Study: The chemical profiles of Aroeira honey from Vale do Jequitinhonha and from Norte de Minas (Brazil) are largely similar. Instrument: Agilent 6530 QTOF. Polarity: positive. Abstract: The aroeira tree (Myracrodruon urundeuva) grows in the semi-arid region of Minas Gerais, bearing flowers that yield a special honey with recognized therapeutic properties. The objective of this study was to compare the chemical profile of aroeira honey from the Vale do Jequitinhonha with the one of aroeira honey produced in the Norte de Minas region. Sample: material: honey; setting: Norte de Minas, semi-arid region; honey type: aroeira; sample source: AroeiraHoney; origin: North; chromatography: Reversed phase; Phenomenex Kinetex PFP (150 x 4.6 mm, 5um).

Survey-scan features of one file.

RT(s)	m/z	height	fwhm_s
440	389.177	1.9e3	5
440	265.024	1.5e3	20
441	217.107	1.5e3	10
442	389.181	2.0e3	7
442	247.108	1.4e3	6
443	128.144	3.6e3	25
443	334.136	1.8e3	5
443	308.116	2.0e3	4
443	379.107	1.2e3	9
444	308.111	2.5e3	5
444	402.116	2.0e3	13
444	107.073	1.9e3	7
444	205.050	1.2e3	16
445	145.075	2.0e3	4
445	133.066	1.7e3	7
445	305.114	1.5e3	4
445	138.964	1.3e3	8
446	335.126	3.6e3	3
446	149.059	3.0e3	17
446	258.170	1.7e3	15
446	216.123	1.2e3	6
447	176.108	2.9e3	5
447	310.092	2.7e3	7
447	158.061	2.1e3	6
447	154.050	2.9e3	5
447	216.103	2.1e3	4
447	166.960	1.1e3	30
448	319.165	1.4e3	4
448	325.147	1.2e3	3
448	324.144	3.1e3	5
448	455.116	3.0e3	4
448	241.110	1.1e3	2
449	311.077	3.2e3	4
449	414.270	2.0e3	22
449	224.088	1.1e3	5
449	134.943	1.2e3	7
449	190.086	1.1e3	22
449	311.132	1.1e3	5
450	341.143	2.5e3	5
450	297.241	1.6e3	9
